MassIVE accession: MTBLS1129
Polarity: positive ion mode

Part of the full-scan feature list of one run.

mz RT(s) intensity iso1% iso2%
717.437 243 1.3e4 - -
578.754 243 1.3e4 - -
890.705 243 1.1e4 - -
717.184 243 1.0e4 101 -
729.433 243 6.8e3 - -
579.534 243 6.1e3 - -
586.360 243 3.6e4 - -
586.162 243 2.8e4 - -
727.206 243 2.0e4 54 -
728.449 243 1.6e4 - -
586.766 243 1.4e4 - -
728.197 243 1.2e4 125 -
585.776 243 1.1e4 - -
279.092 243 7.7e3 - -
587.759 243 7.7e3 - -
590.568 243 6.8e3 - -
723.197 243 6.7e3 - -
586.569 243 3.3e4 - -
594.177 243 3.3e4 - -
594.965 243 3.0e4 - -
585.370 243 2.8e4 - -
596.162 243 2.8e4 - -
585.173 243 2.0e4 - -
737.959 243 1.6e4 - -
726.956 243 1.5e4 123 -
582.957 243 1.0e4 - -
963.592 243 9.3e3 94 -
729.686 243 8.4e3 - -
965.582 243 7.2e3 - -
631.262 243 5.7e3 - -
703.573 243 5.4e3 - -
595.372 243 3.5e4 - -
594.379 243 2.8e4 - -
738.214 243 2.3e4 51 -
593.976 243 2.2e4 - -
595.963 243 2.2e4 - -
596.364 243 2.0e4 - -
739.449 243 1.9e4 - -
595.571 243 1.7e4 - -
739.200 243 1.4e4 116 -
594.583 243 1.2e4 - -
591.764 243 1.2e4 - -
599.777 243 9.7e3 - -
740.695 243 9.5e3 - -
596.563 243 8.6e3 - -
977.937 243 7.5e3 159 -
603.771 244 3.7e4 62 -
604.174 244 3.7e4 - -
603.187 244 3.5e4 - -
749.220 244 2.6e4 - -
604.374 244 2.2e4 62 -
605.169 244 2.1e4 - -
750.453 244 2.1e4 - -
750.709 244 1.8e4 - -
603.387 244 1.8e4 - -
993.282 244 1.6e4 - -
599.575 244 1.3e4 - -
751.702 244 1.1e4 - -
600.566 244 9.9e3 - -
994.260 244 9.6e3 71 -
993.619 244 8.3e3 - -
231.907 244 6.2e3 - -
272.933 244 6.2e3 - -
602.785 244 3.0e4 - -
613.182 244 2.4e4 - -
748.962 244 1.7e4 - -
749.714 244 1.1e4 - -
724.534 244 6.3e3 - -
612.579 244 4.2e4 - -
611.989 244 3.8e4 - -
613.773 244 3.4e4 - -
760.228 244 2.9e4 60 -
611.587 244 2.8e4 - -
613.974 244 2.5e4 - -
613.573 244 2.4e4 - -
761.466 244 2.4e4 - -
759.977 244 1.8e4 - -
761.215 244 1.7e4 135 -
514.483 244 1.2e4 - -
617.391 244 1.2e4 - -
614.175 244 1.1e4 - -
609.575 244 9.7e3 - -
762.457 244 9.2e3 - -
758.568 244 8.3e3 - -
622.579 245 3.9e4 - -
620.393 245 3.4e4 - -
771.237 245 3.2e4 - -
622.377 245 2.7e4 - -
621.986 245 2.7e4 - -
772.468 245 2.7e4 48 -
529.156 245 2.0e4 - -
612.188 245 1.9e4 - -
770.978 245 1.8e4 133 -
617.184 245 1.6e4 - -
521.649 245 1.5e4 78 -
771.729 245 1.4e4 137 -
518.155 245 1.4e4 - -
618.180 245 1.3e4 - -
520.822 245 1.2e4 - -
513.655 245 1.0e4 - -
